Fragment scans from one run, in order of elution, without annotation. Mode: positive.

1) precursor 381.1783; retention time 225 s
Peak	Mass	Abundance
1	155.073	100
2	200.073	93
3	262.144	67
4	120.081	64
5	136.076	56
6	280.159	56
7	120.046	51
8	178.089	49
9	265.119	45
10	125.074	45
11	141.056	45
12	186.109	43
13	166.090	42
14	282.141	41
15	174.094	40
16	235.055	40
17	226.051	38
18	249.108	38
19	111.047	37
20	142.051	37
21	99.046	36
22	106.068	36
23	179.111	36
24	320.099	36
25	201.124	36
26	110.071	35
27	362.134	35
28	187.143	35
29	366.207	35
30	164.109	34
31	187.079	34
32	129.108	34
33	213.086	34
34	379.228	34
35	247.144	34
36	256.049	33

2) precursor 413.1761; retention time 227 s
Peak	Mass	Abundance
1	291.100	100
2	190.088	75
3	245.095	39
4	144.082	20
5	217.099	17
6	292.104	14
7	133.066	13
8	172.077	12
9	235.111	10
10	132.082	8
11	191.089	8
12	115.057	8
13	164.072	7
14	173.108	7
15	247.108	7
16	246.092	6
17	146.097	6
18	118.067	6
19	130.064	6
20	218.083	6
21	171.093	6
22	216.067	5
23	200.072	5
24	176.070	5
25	229.159	5
26	157.133	5
27	120.081	5
28	227.084	4
29	136.075	4
30	293.110	4
31	160.077	4
32	162.091	4
33	117.071	4
34	219.085	4
35	273.090	4
36	174.092	3

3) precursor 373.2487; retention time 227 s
Peak	Mass	Abundance
1	129.103	100
2	120.082	87
3	214.107	80
4	157.135	71
5	132.105	65
6	143.119	60
7	207.065	56
8	209.105	47
9	283.109	34
10	185.127	32
11	235.110	30
12	229.157	30
13	186.127	30
14	276.132	30
15	191.070	29
16	107.050	28
17	312.185	27
18	191.087	27
19	205.095	27
20	182.094	26
21	166.088	26
22	136.077	25
23	181.064	25
24	242.149	25
25	207.122	25
26	299.142	24
27	255.116	22
28	288.121	22
29	177.056	22
30	180.103	22
31	274.133	22
32	190.094	21
33	250.086	21
34	246.112	21
35	263.143	21
36	165.059	21

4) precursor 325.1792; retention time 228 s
Peak	Mass	Abundance
1	164.072	100
2	136.077	71
3	182.082	23
4	126.092	12
5	165.075	9
6	137.080	6
7	137.061	6
8	250.108	5
9	267.066	4
10	124.077	4
11	183.087	4
12	127.099	3
13	292.115	2
14	122.062	2
15	222.114	2
16	166.052	2
17	166.079	2
18	178.119	2

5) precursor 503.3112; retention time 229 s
Peak	Mass	Abundance
1	136.076	100
2	129.102	99
3	133.087	81
4	201.125	68
5	187.107	63
6	279.136	55
7	261.141	51
8	185.091	49
9	182.117	48
10	188.074	47
11	205.100	46
12	186.088	45
13	500.251	45
14	241.092	40
15	196.145	39
16	263.142	39
17	116.069	37
18	128.073	36
19	119.084	35
20	181.052	35
21	148.061	34
22	111.046	30
23	275.110	30
24	308.165	29
25	201.090	29
26	156.086	29
27	245.085	29
28	137.095	28
29	180.104	28
30	233.158	28
31	501.254	28
32	217.111	28
33	371.194	28
34	157.063	27
35	501.210	27
36	163.041	27

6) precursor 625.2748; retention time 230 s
Peak	Mass	Abundance
1	625.277	100
2	622.039	46
3	120.082	12
4	623.038	11
5	540.009	10
6	136.079	10
7	155.073	9
8	417.172	7
9	129.104	6
10	421.172	6
11	347.155	5
12	166.089	5
13	205.109	5
14	346.146	5
15	403.159	5
16	197.081	5
17	315.142	5
18	356.112	5
19	215.141	5
20	265.121	5
21	418.192	5
22	249.114	5
23	431.186	5
24	213.159	4
25	404.136	4
26	194.082	4
27	391.172	4
28	229.120	4
29	623.243	4
30	130.068	4
31	213.073	4
32	228.127	4
33	393.988	4
34	173.095	4
35	141.059	4
36	430.176	4

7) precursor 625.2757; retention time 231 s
Peak	Mass	Abundance
1	625.275	100
2	622.036	83
3	623.041	28
4	417.174	22
5	215.137	20
6	120.083	13
7	540.007	13
8	306.108	13
9	541.013	12
10	155.071	12
11	319.170	11
12	180.100	11
13	171.114	9
14	307.113	9
15	477.994	8
16	393.973	8
17	317.105	8
18	159.092	7
19	136.076	7
20	623.259	7
21	229.161	7
22	147.080	7
23	384.126	7
24	287.133	7
25	249.121	7
26	288.108	7
27	199.176	7
28	201.126	7
29	330.161	7
30	187.109	6
31	247.112	6
32	331.949	6
33	406.101	6
34	581.276	6
35	415.164	6
36	558.031	6

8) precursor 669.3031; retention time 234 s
Peak	Mass	Abundance
1	669.303	100
2	155.072	13
3	245.117	11
4	667.294	11
5	367.233	9
6	180.103	8
7	171.114	8
8	461.202	7
9	187.147	7
10	197.135	7
11	185.130	7
12	261.161	7
13	299.135	6
14	542.229	6
15	221.127	6
16	213.117	6
17	328.143	6
18	358.204	6
19	241.118	6
20	412.144	6
21	182.085	6
22	228.134	6
23	251.116	6
24	142.086	6
25	411.229	6
26	155.091	6
27	101.073	6
28	164.077	5
29	173.079	5
30	143.122	5
31	207.114	5
32	211.140	5
33	334.162	5
34	261.114	5
35	654.279	5
36	371.156	5

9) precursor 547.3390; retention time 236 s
Peak	Mass	Abundance
1	133.087	100
2	120.080	50
3	177.113	30
4	134.091	29
5	258.124	29
6	241.133	28
7	156.075	26
8	130.067	23
9	155.070	23
10	159.092	22
11	285.147	22
12	545.261	22
13	129.101	21
14	225.121	21
15	287.097	21
16	180.104	21
17	272.165	20
18	529.235	20
19	137.062	20
20	302.128	20
21	202.086	19
22	527.227	19
23	141.057	19
24	247.118	19
25	472.238	19
26	406.166	19
27	227.108	18
28	424.225	18
29	150.058	18
30	371.211	17
31	255.140	17
32	544.233	17
33	230.142	16
34	278.157	16
35	291.181	16
36	360.173	16

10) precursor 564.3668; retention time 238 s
Peak	Mass	Abundance
1	133.087	100
2	120.084	68
3	217.121	47
4	219.153	46
5	175.091	39
6	136.075	38
7	211.109	38
8	155.073	36
9	249.162	33
10	245.100	32
11	173.130	30
12	166.089	30
13	177.107	29
14	116.074	29
15	187.108	29
16	301.154	29
17	247.141	29
18	193.100	28
19	168.102	27
20	159.096	27
21	283.138	27
22	203.106	26
23	279.139	26
24	178.114	26
25	562.321	25
26	129.067	25
27	226.157	25
28	249.121	24
29	180.107	24
30	392.147	24
31	318.194	23
32	129.102	23
33	273.167	23
34	300.158	23
35	440.140	23
36	245.072	22

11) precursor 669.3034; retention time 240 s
Peak	Mass	Abundance
1	669.305	100
2	136.080	10
3	475.222	9
4	155.073	8
5	667.241	7
6	215.139	7
7	157.097	6
8	171.119	6
9	651.288	6
10	244.136	6
11	352.155	6
12	120.084	6
13	143.123	6
14	667.286	5
15	180.102	5
16	336.143	5
17	187.102	5
18	245.080	5
19	231.092	5
20	232.103	5
21	214.158	5
22	181.087	4
23	183.147	4
24	116.073	4
25	233.156	4
26	289.132	4
27	308.105	4
28	667.320	4
29	180.070	4
30	298.181	4
31	423.239	4
32	217.116	4
33	595.255	4
34	199.184	4
35	243.142	4
36	609.272	4

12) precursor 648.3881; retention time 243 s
Peak	Mass	Abundance
1	155.072	100
2	133.086	55
3	173.082	39
4	111.046	32
5	177.114	29
6	631.365	25
7	99.046	20
8	199.099	20
9	141.057	18
10	243.128	15
11	217.109	14
12	116.072	11
13	646.278	10
14	131.070	10
15	287.148	10
16	97.029	10
17	129.058	9
18	632.361	9
19	120.083	9
20	127.075	9
21	180.106	9
22	239.145	9
23	136.076	8
24	143.071	8
25	288.146	8
26	648.394	8
27	249.130	8
28	349.185	8
29	95.051	8
30	205.107	8
31	289.142	8
32	187.112	8
33	200.101	8
34	134.090	7
35	157.089	7
36	305.160	7

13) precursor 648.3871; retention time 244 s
Peak	Mass	Abundance
1	155.072	100
2	173.083	52
3	133.086	48
4	185.097	27
5	99.045	26
6	141.056	26
7	180.104	21
8	631.357	21
9	143.121	20
10	213.110	20
11	197.132	18
12	349.196	18
13	234.067	18
14	156.078	17
15	231.104	17
16	274.123	17
17	456.170	17
18	245.110	17
19	116.068	17
20	299.130	16
21	230.110	16
22	120.083	15
23	217.109	15
24	229.118	15
25	243.134	15
26	312.128	15
27	158.104	15
28	323.092	15
29	199.184	15
30	129.101	14
31	157.095	14
32	185.074	14
33	174.089	14
34	382.192	14
35	522.239	14
36	372.167	14

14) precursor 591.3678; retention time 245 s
Peak	Mass	Abundance
1	133.086	100
2	177.115	34
3	180.104	30
4	136.075	30
5	229.155	23
6	589.305	21
7	120.082	21
8	330.180	21
9	589.238	20
10	175.090	18
11	329.166	17
12	381.203	16
13	215.144	16
14	171.148	16
15	325.160	16
16	211.147	15
17	384.154	15
18	449.200	15
19	277.119	15
20	159.069	15
21	113.064	15
22	155.072	15
23	257.151	14
24	509.178	14
25	201.125	14
26	395.176	14
27	250.120	14
28	233.121	14
29	131.074	14
30	229.095	14
31	268.141	14
32	490.242	14
33	572.263	13
34	165.107	13
35	197.129	13
36	273.117	13

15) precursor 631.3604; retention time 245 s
Peak	Mass	Abundance
1	155.074	100
2	629.322	74
3	201.124	57
4	120.081	49
5	186.091	46
6	99.046	37
7	180.107	37
8	187.110	33
9	365.144	33
10	159.095	32
11	229.122	31
12	173.085	30
13	213.163	29
14	139.042	29
15	199.099	29
16	329.117	28
17	136.079	28
18	141.061	26
19	287.145	26
20	315.133	24
21	285.156	24
22	185.165	23
23	93.071	23
24	148.060	23
25	215.139	23
26	341.148	23
27	229.157	23
28	142.089	22
29	124.074	22
30	166.086	22
31	217.134	21
32	169.099	21
33	314.212	21
34	245.115	21
35	249.123	21
36	302.110	21

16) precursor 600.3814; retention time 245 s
Peak	Mass	Abundance
1	171.115	100
2	242.153	75
3	143.120	51
4	228.137	29
5	313.227	28
6	299.176	20
7	341.223	17
8	155.072	16
9	483.333	16
10	511.331	13
11	359.234	11
12	398.247	11
13	243.154	11
14	370.251	11
15	412.260	10
16	197.131	10
17	203.141	10
18	211.183	9
19	270.185	8
20	310.215	8
21	172.116	7
22	173.083	7
23	271.183	7
24	384.268	7
25	260.164	7
26	239.179	6
27	296.200	6
28	144.124	6
29	342.223	5
30	183.114	5
31	353.226	5
32	282.190	5
33	141.058	5
34	285.162	5
35	409.285	4
36	512.325	4

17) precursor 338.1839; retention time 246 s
Peak	Mass	Abundance
1	282.119	100
2	338.182	49
3	137.096	15
4	121.104	14
5	119.087	11
6	194.157	10
7	177.123	9
8	227.127	9
9	283.120	8
10	165.073	7
11	294.120	7
12	105.072	7
13	136.082	7
14	143.084	7
15	284.113	7
16	226.091	7
17	178.124	6
18	108.084	6
19	159.118	6
20	236.111	6
21	178.088	6
22	220.172	6
23	144.080	5
24	134.102	5
25	191.117	5
26	124.078	5
27	161.102	5
28	160.078	5
29	126.094	5
30	173.110	5
31	129.105	4
32	161.059	4
33	198.127	4
34	233.055	4
35	200.121	4
36	109.104	4

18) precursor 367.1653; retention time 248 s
Peak	Mass	Abundance
1	267.116	100
2	367.170	54
3	120.080	39
4	149.063	33
5	188.075	33
6	132.104	32
7	134.064	29
8	180.105	29
9	258.104	29
10	175.078	28
11	221.095	27
12	225.136	27
13	155.075	26
14	240.116	26
15	257.130	26
16	352.117	24
17	164.074	23
18	229.117	23
19	285.126	23
20	238.121	22
21	271.075	22
22	191.124	22
23	233.094	22
24	135.042	21
25	293.087	21
26	242.128	21
27	217.095	21
28	152.080	20
29	159.075	20
30	247.135	20
31	212.104	20
32	220.146	20
33	351.093	19
34	117.076	19
35	223.154	19
36	164.081	19

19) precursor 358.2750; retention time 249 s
Peak	Mass	Abundance
1	136.078	100
2	147.119	98
3	199.183	87
4	180.102	86
5	245.190	85
6	120.080	79
7	162.091	72
8	197.102	71
9	196.090	69
10	201.122	64
11	179.095	63
12	233.077	63
13	251.081	60
14	242.102	57
15	253.163	56
16	221.089	55
17	282.120	53
18	123.041	52
19	270.131	52
20	313.157	52
21	356.184	52
22	168.142	51
23	128.065	51
24	130.072	51
25	177.101	51
26	226.115	51
27	126.057	50
28	228.101	50
29	252.105	50
30	205.095	49
31	174.072	48
32	247.104	48
33	286.194	48
34	129.100	47
35	187.077	46
36	238.163	46

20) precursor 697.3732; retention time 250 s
Peak	Mass	Abundance
1	697.373	100
2	155.073	2
3	120.082	1
4	229.118	1
5	695.281	1
6	664.210	1
7	156.074	1
8	243.107	1
9	203.088	1
10	150.095	1
11	267.152	1
12	447.223	1
13	143.068	1
14	312.111	1
15	225.128	1
16	133.085	1
17	159.093	1
18	350.180	1
19	177.105	1
20	180.105	1
21	576.295	1
22	342.227	1
23	239.188	1
24	417.178	1
25	129.106	1
26	266.099	1
27	119.048	1
28	134.104	1
29	498.206	1
30	661.303	1
31	113.061	1
32	247.155	1
33	395.169	1
34	185.098	1
35	468.255	1
36	300.140	1

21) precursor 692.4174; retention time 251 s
Peak	Mass	Abundance
1	133.088	100
2	155.072	98
3	177.114	98
4	675.388	63
5	173.082	55
6	676.396	44
7	99.048	43
8	111.045	35
9	305.167	34
10	199.098	31
11	136.078	30
12	195.125	28
13	141.057	28
14	243.127	27
15	187.105	26
16	261.134	25
17	221.142	25
18	125.059	24
19	102.057	22
20	692.419	22
21	239.156	20
22	137.061	20
23	131.073	19
24	287.153	19
25	291.174	19
26	570.921	19
27	180.104	18
28	293.113	18
29	133.111	18
30	327.135	17
31	437.241	17
32	323.128	16
33	371.240	16
34	169.106	15
35	349.192	15
36	295.157	15

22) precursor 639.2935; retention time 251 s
Peak	Mass	Abundance
1	639.294	100
2	417.180	13
3	621.286	9
4	315.137	8
5	329.147	6
6	136.078	6
7	180.105	6
8	245.107	5
9	622.287	4
10	156.079	4
11	335.141	4
12	228.135	4
13	197.083	3
14	227.105	3
15	435.195	3
16	168.107	3
17	316.147	3
18	637.273	3
19	234.101	3
20	243.137	3
21	157.111	3
22	229.153	3
23	249.161	3
24	187.143	3
25	345.137	3
26	231.104	3
27	173.093	3
28	139.042	3
29	249.135	3
30	313.140	3
31	510.203	3
32	299.108	2
33	244.148	2
34	436.192	2
35	213.075	2
36	418.187	2

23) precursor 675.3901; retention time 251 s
Peak	Mass	Abundance
1	155.071	100
2	133.086	58
3	173.082	51
4	673.353	49
5	303.171	47
6	205.105	40
7	175.098	39
8	111.044	38
9	215.139	38
10	177.115	38
11	99.048	34
12	227.103	34
13	120.082	32
14	127.037	32
15	287.136	32
16	673.252	30
17	672.312	29
18	536.237	28
19	370.149	27
20	108.064	27
21	130.089	27
22	284.162	26
23	109.041	26
24	231.117	25
25	251.103	25
26	327.137	25
27	263.148	25
28	141.057	24
29	159.069	24
30	309.140	24
31	385.183	24
32	213.158	24
33	129.102	23
34	143.073	23
35	136.075	23
36	201.129	23

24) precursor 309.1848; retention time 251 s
Peak	Mass	Abundance
1	261.106	100
2	262.109	31
3	136.077	26
4	123.046	25
5	307.113	24
6	164.072	23
7	138.093	15
8	126.094	12
9	166.088	10
10	309.184	6
11	167.064	5
12	145.068	5
13	307.217	5
14	146.061	5
15	233.111	5
16	263.115	4
17	165.072	4
18	118.067	4
19	96.046	4
20	188.073	4
21	100.076	4
22	145.098	4
23	124.076	4
24	263.173	4
25	142.067	3
26	132.090	3
27	182.082	3
28	194.081	3
29	291.175	3
30	120.082	3
31	146.097	3
32	139.100	3
33	205.092	3
34	168.138	3
35	191.075	3
36	117.074	3

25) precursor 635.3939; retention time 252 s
Peak	Mass	Abundance
1	315.138	100
2	155.071	15
3	316.141	11
4	133.089	10
5	173.083	9
6	156.078	6
7	177.113	6
8	205.103	5
9	182.084	5
10	309.185	5
11	347.167	5
12	247.139	5
13	129.104	4
14	417.177	4
15	287.136	4
16	215.139	4
17	297.137	4
18	110.071	4
19	164.071	4
20	259.121	3
21	305.148	3
22	134.090	3
23	201.126	3
24	206.122	3
25	229.156	3
26	264.125	3
27	138.067	3
28	452.221	3
29	311.138	3
30	261.162	3
31	633.255	3
32	526.204	3
33	255.116	3
34	632.190	3
35	316.188	3
36	315.214	3

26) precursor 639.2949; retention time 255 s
Peak	Mass	Abundance
1	315.137	100
2	639.293	19
3	316.141	18
4	452.225	11
5	312.153	9
6	311.144	8
7	182.081	7
8	136.076	7
9	155.073	7
10	164.072	6
11	180.105	6
12	120.083	6
13	313.121	5
14	147.094	5
15	159.063	5
16	140.069	5
17	292.098	5
18	637.284	5
19	213.161	5
20	314.168	5
21	173.086	5
22	279.140	4
23	328.183	4
24	335.141	4
25	217.119	4
26	185.166	4
27	317.142	4
28	143.117	4
29	129.101	4
30	187.145	4
31	595.326	4
32	297.126	4
33	168.067	4
34	192.091	4
35	347.113	4
36	331.165	4

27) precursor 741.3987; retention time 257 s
Peak	Mass	Abundance
1	741.400	100
2	155.071	2
3	99.044	2
4	180.105	2
5	133.087	1
6	182.083	1
7	299.174	1
8	326.181	1
9	739.357	1
10	120.085	1
11	177.115	1
12	739.258	1
13	136.078	1
14	739.306	1
15	141.058	1
16	173.055	1
17	229.153	1
18	166.057	1
19	343.159	1
20	221.078	1
21	211.139	1
22	358.098	1
23	735.293	1
24	400.144	1
25	187.109	1
26	451.201	1
27	312.144	1
28	228.137	1
29	303.170	1
30	400.214	1
31	339.144	1
32	394.215	1
33	452.258	1
34	166.088	1
35	233.167	1
36	234.081	1

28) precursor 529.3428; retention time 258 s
Peak	Mass	Abundance
1	242.153	100
2	171.115	96
3	143.120	93
4	246.149	47
5	229.121	45
6	173.129	39
7	221.142	39
8	229.158	37
9	157.099	32
10	144.123	28
11	185.170	26
12	286.142	26
13	189.124	26
14	243.156	25
15	183.150	25
16	180.105	25
17	527.302	25
18	155.074	24
19	268.182	24
20	526.249	24
21	261.119	24
22	123.047	23
23	360.183	23
24	228.142	23
25	120.081	22
26	357.177	22
27	172.116	22
28	199.181	22
29	223.064	21
30	159.097	21
31	247.138	21
32	227.179	21
33	136.081	20
34	438.175	20
35	220.140	20
36	527.205	20

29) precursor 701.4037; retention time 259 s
Peak	Mass	Abundance
1	701.405	100
2	155.073	3
3	180.104	3
4	290.160	3
5	99.047	2
6	199.179	2
7	215.144	2
8	201.123	2
9	136.079	2
10	698.374	2
11	200.147	2
12	272.155	2
13	141.057	1
14	342.205	1
15	699.283	1
16	389.144	1
17	140.069	1
18	233.173	1
19	217.111	1
20	228.128	1
21	371.236	1
22	699.322	1
23	299.102	1
24	156.079	1
25	101.058	1
26	372.249	1
27	131.081	1
28	230.125	1
29	329.098	1
30	173.080	1
31	237.110	1
32	189.056	1
33	347.172	1
34	245.117	1
35	699.374	1
36	143.071	1

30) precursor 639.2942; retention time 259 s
Peak	Mass	Abundance
1	639.292	100
2	452.224	35
3	415.226	30
4	315.138	29
5	565.261	20
6	453.227	18
7	311.145	17
8	313.156	15
9	312.148	14
10	338.135	12
11	284.130	11
12	337.122	11
13	136.078	10
14	180.104	10
15	619.281	10
16	339.139	10
17	637.287	9
18	620.284	9
19	316.140	9
20	491.218	8
21	478.207	8
22	566.256	8
23	263.145	8
24	182.085	8
25	287.142	7
26	511.204	7
27	217.117	7
28	318.174	7
29	199.185	7
30	166.089	6
31	297.130	6
32	228.131	6
33	167.092	6
34	164.073	6
35	244.132	6
36	155.076	6

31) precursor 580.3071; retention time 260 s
Peak	Mass	Abundance
1	276.124	100
2	180.105	23
3	277.126	17
4	580.306	9
5	170.058	3
6	258.111	3
7	132.077	3
8	181.107	2
9	278.127	2
10	305.191	2

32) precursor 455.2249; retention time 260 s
Peak	Mass	Abundance
1	455.226	100
2	440.201	34
3	229.157	13
4	439.194	10
5	189.089	9
6	199.186	9
7	409.176	7
8	411.198	6
9	441.206	6
10	180.104	5
11	137.058	5
12	396.171	5
13	395.167	5
14	136.075	5
15	343.175	5
16	453.211	5
17	196.103	5
18	410.186	5
19	453.255	5
20	255.113	5
21	148.072	4
22	380.170	4
23	325.159	4
24	158.079	4
25	262.116	4
26	217.087	4
27	127.087	4
28	256.096	4
29	126.096	4
30	311.145	4
31	208.097	4
32	230.163	4
33	144.092	4
34	313.133	4
35	431.719	4
36	422.032	4

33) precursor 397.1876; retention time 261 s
Peak	Mass	Abundance
1	190.091	100
2	351.180	91
3	352.180	34
4	118.068	30
5	164.074	27
6	191.093	16
7	397.184	11
8	144.083	11
9	117.072	10
10	146.099	8
11	131.075	8
12	130.067	7
13	162.094	6
14	353.182	5
15	235.111	4
16	91.056	3
17	132.082	3
18	119.071	3
19	247.111	2
20	165.076	2
21	351.792	2

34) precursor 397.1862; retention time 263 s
Peak	Mass	Abundance
1	351.178	100
2	190.090	90
3	118.068	19
4	352.179	18
5	164.073	16
6	191.092	9
7	144.083	7
8	397.183	6
9	117.072	6
10	146.099	6
11	131.075	5
12	130.067	4
13	162.094	3
14	353.181	3
15	235.112	3

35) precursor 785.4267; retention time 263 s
Peak	Mass	Abundance
1	785.425	100
2	397.181	4
3	155.072	4
4	351.181	4
5	180.107	3
6	141.056	3
7	300.182	2
8	205.105	2
9	783.331	2
10	570.334	2
11	143.073	2
12	261.134	2
13	227.114	2
14	191.092	2
15	341.214	2
16	783.278	2
17	408.145	2
18	156.080	2
19	167.083	2
20	330.161	2
21	346.201	2
22	497.107	2
23	220.060	2
24	229.120	1
25	233.159	1
26	304.130	1
27	391.130	1
28	202.090	1
29	352.173	1
30	226.089	1
31	243.130	1
32	765.461	1
33	132.099	1
34	207.081	1
35	415.203	1
36	440.184	1

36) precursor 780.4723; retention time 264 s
Peak	Mass	Abundance
1	155.072	100
2	133.087	52
3	177.116	35
4	199.097	30
5	173.084	26
6	141.057	26
7	180.105	23
8	261.138	22
9	156.074	22
10	249.130	22
11	120.081	20
12	193.126	20
13	763.439	20
14	168.074	19
15	187.143	18
16	185.072	18
17	181.105	18
18	221.141	17
19	159.070	17
20	332.181	17
21	215.139	17
22	778.245	17
23	191.089	17
24	449.234	17
25	187.107	16
26	359.174	16
27	127.076	16
28	201.130	15
29	780.466	15
30	125.061	15
31	305.221	15
32	167.099	15
33	274.076	15
34	137.030	15
35	305.188	15
36	327.208	15

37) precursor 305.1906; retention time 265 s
Peak	Mass	Abundance
1	180.104	100
2	138.094	16
3	181.108	14
4	120.082	11
5	121.090	10
6	136.114	4
7	162.093	4
8	243.118	4
9	110.099	3
10	126.094	3
11	139.096	3
12	244.126	3
13	134.099	2

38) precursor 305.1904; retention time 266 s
Peak	Mass	Abundance
1	180.104	100
2	138.093	21
3	120.083	19
4	181.105	13
5	121.091	9
6	162.095	7
7	259.089	7
8	153.073	6
9	166.085	5
10	134.097	5
11	110.097	5
12	136.113	4
13	244.124	4
14	229.097	4
15	247.098	3
16	239.075	3
17	139.099	3
18	124.076	3
19	145.111	3
20	108.083	3
21	100.021	3
22	126.094	3
23	159.122	3
24	175.083	3
25	191.096	3
26	243.072	3
27	257.138	3
28	157.100	3
29	111.040	3
30	165.071	3
31	188.088	3
32	227.106	3
33	287.150	3
34	168.090	3
35	190.086	3
36	196.086	3

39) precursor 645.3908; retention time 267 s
Peak	Mass	Abundance
1	286.180	100
2	155.073	84
3	243.137	68
4	229.126	54
5	136.078	48
6	173.090	48
7	120.083	47
8	291.168	44
9	145.100	40
10	213.092	36
11	261.152	35
12	259.137	34
13	339.172	33
14	385.254	33
15	643.365	32
16	281.111	31
17	360.208	31
18	446.173	30
19	213.120	30
20	213.160	30
21	141.054	30
22	231.101	29
23	228.136	29
24	229.157	28
25	216.103	28
26	180.103	28
27	260.149	28
28	187.145	27
29	143.122	27
30	135.082	27
31	187.077	27
32	241.077	27
33	116.073	26
34	314.125	26
35	186.088	25
36	303.175	25

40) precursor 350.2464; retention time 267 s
Peak	Mass	Abundance
1	180.104	100
2	181.107	12
3	232.175	8
4	138.096	8
5	250.182	8
6	120.082	7
7	126.093	4
8	121.063	3
9	127.048	3
10	136.080	3
11	135.106	3
12	159.117	3
13	110.057	3
14	150.091	3
15	139.094	3
16	136.117	3
17	281.136	3
18	240.106	3
19	164.069	3
20	174.059	3
21	236.173	3
22	204.170	2
23	214.090	2
24	151.084	2
25	163.092	2
26	149.107	2
27	255.179	2
28	123.048	2
29	145.064	2
30	196.097	2
31	248.108	2
32	182.112	2
33	251.178	2
34	267.180	2
35	305.133	2
36	167.097	2

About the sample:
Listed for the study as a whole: Homo sapiens, Rattus norvegicus
Instrument: maXis
Preparation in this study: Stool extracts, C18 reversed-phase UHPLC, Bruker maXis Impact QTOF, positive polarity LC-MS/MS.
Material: stool
Method: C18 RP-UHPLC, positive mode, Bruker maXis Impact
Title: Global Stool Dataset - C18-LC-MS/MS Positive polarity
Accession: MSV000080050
